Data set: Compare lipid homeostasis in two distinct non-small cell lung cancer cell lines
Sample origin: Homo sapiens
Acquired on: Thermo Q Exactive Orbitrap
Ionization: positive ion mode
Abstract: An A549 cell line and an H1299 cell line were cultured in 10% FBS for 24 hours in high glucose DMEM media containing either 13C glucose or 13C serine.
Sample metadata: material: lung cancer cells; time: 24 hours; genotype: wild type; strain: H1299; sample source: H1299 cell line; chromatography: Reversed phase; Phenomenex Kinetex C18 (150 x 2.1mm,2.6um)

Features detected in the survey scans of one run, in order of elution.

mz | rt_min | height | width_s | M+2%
843.7224 | 15.71 | 4.4e5 | 8 | -
850.6690 | 15.71 | 4.0e5 | 9 | -
850.8493 | 15.73 | 1.7e6 | 23 | -
629.6226 | 15.73 | 9.4e5 | 6 | -
858.8760 | 15.73 | 6.9e5 | 23 | -
856.8693 | 15.73 | 6.6e5 | 24 | -
906.2604 | 15.74 | 2.0e6 | 6 | 67
617.5818 | 15.74 | 8.3e5 | 6 | -
590.5718 | 15.74 | 6.7e5 | 6 | -
605.6219 | 15.74 | 3.8e5 | 6 | -
614.5721 | 15.75 | 2.3e6 | 6 | 17
835.7989 | 15.75 | 1.0e6 | 20 | -
860.8827 | 15.75 | 9.0e5 | 23 | -
867.9062 | 15.75 | 8.3e5 | 24 | 58
596.5917 | 15.75 | 8.0e5 | 5 | -
625.6092 | 15.75 | 5.5e5 | 6 | -
626.6123 | 15.75 | 5.4e5 | 6 | -
602.6117 | 15.75 | 4.9e5 | 6 | -
591.5750 | 15.75 | 4.3e5 | 6 | -
806.6465 | 15.75 | 3.9e5 | 7 | 52
639.6555 | 15.75 | 3.5e5 | 5 | -
601.6080 | 15.75 | 3.4e5 | 6 | -
633.6353 | 15.75 | 3.2e5 | 3 | -
851.8526 | 15.76 | 2.2e6 | 22 | 75
849.8459 | 15.76 | 2.0e6 | 23 | -
847.8392 | 15.76 | 1.8e6 | 20 | -
802.6333 | 15.76 | 1.8e6 | 7 | 33
848.8426 | 15.76 | 1.6e6 | 20 | -
863.8928 | 15.76 | 1.3e6 | 23 | 96
861.8861 | 15.76 | 1.2e6 | 23 | -
582.5448 | 15.76 | 1.1e6 | 5 | 28
846.8359 | 15.76 | 1.1e6 | 20 | -
845.8324 | 15.76 | 1.1e6 | 21 | -
592.5787 | 15.76 | 9.6e5 | 5 | -
859.8794 | 15.76 | 9.5e5 | 23 | -
594.5853 | 15.76 | 9.3e5 | 5 | -
627.6159 | 15.76 | 8.9e5 | 6 | -
841.8189 | 15.76 | 8.2e5 | 21 | -
619.5276 | 15.76 | 6.8e5 | 6 | -
834.7957 | 15.76 | 6.7e5 | 20 | -
876.6839 | 15.76 | 6.3e5 | 8 | -
606.6251 | 15.76 | 5.0e5 | 6 | -
604.6186 | 15.76 | 5.0e5 | 6 | -
608.6322 | 15.76 | 4.0e5 | 5 | 56
619.5882 | 15.76 | 4.0e5 | 6 | -
573.5740 | 15.76 | 3.3e5 | 6 | -
641.6631 | 15.76 | 3.3e5 | 3 | -
582.6047 | 15.76 | 3.3e5 | 6 | -
603.6147 | 15.76 | 3.1e5 | 6 | -
837.8057 | 15.77 | 1.4e6 | 20 | 86
855.8659 | 15.77 | 1.1e6 | 24 | -
836.8023 | 15.77 | 9.1e5 | 20 | -
857.8726 | 15.77 | 8.5e5 | 24 | -
844.8291 | 15.77 | 7.3e5 | 19 | -
833.7922 | 15.77 | 6.6e5 | 19 | -
574.5773 | 15.77 | 6.0e5 | 6 | -
580.5973 | 15.77 | 5.7e5 | 6 | -
828.7149 | 15.77 | 5.5e5 | 17 | -
1002.7829 | 15.77 | 4.8e5 | 6 | -
618.5843 | 15.77 | 4.6e5 | 6 | -
586.5683 | 15.77 | 3.8e5 | 7 | 81
591.5846 | 15.77 | 3.7e5 | 6 | -
606.6349 | 15.77 | 3.2e5 | 5 | -
589.5684 | 15.77 | 3.1e5 | 7 | -
606.5430 | 15.77 | 3.0e5 | 5 | -
596.6010 | 15.78 | 1.1e6 | 6 | 37
578.5902 | 15.78 | 9.9e5 | 7 | -
594.5944 | 15.78 | 9.0e5 | 6 | -
592.5879 | 15.78 | 6.9e5 | 6 | -
575.5813 | 15.78 | 4.4e5 | 6 | -
566.5505 | 15.79 | 9.2e5 | 6 | -
576.5840 | 15.79 | 8.8e5 | 6 | -
598.6079 | 15.79 | 7.7e5 | 6 | 49
595.5979 | 15.79 | 6.6e5 | 6 | -
577.5875 | 15.79 | 5.5e5 | 6 | -
563.5403 | 15.79 | 4.5e5 | 7 | -
590.5814 | 15.79 | 3.4e5 | 6 | -
572.5712 | 15.79 | 3.1e5 | 5 | -
584.5610 | 15.80 | 1.1e6 | 7 | -
552.5748 | 15.80 | 8.9e5 | 6 | -
560.6018 | 15.80 | 6.9e5 | 6 | -
564.6151 | 15.80 | 6.0e5 | 5 | -
551.5716 | 15.80 | 5.3e5 | 5 | -
561.6051 | 15.80 | 4.6e5 | 6 | -
600.6149 | 15.80 | 4.2e5 | 7 | -
567.5752 | 15.80 | 4.2e5 | 6 | -
582.6256 | 15.80 | 3.8e5 | 6 | -
902.7025 | 15.80 | 3.6e5 | 7 | -
587.6112 | 15.80 | 3.6e5 | 5 | -
579.6154 | 15.80 | 3.4e5 | 6 | -
566.6216 | 15.80 | 3.3e5 | 6 | -
827.7715 | 15.80 | 3.2e5 | 18 | -
550.5681 | 15.80 | 8.7e5 | 6 | -
827.7114 | 15.80 | 7.3e5 | 20 | -
548.5615 | 15.80 | 6.9e5 | 6 | -
562.6084 | 15.80 | 6.5e5 | 5 | -
540.5346 | 15.80 | 6.4e5 | 6 | -
568.5786 | 15.80 | 6.2e5 | 6 | -
570.5854 | 15.80 | 6.0e5 | 6 | -
549.5647 | 15.80 | 5.9e5 | 5 | -
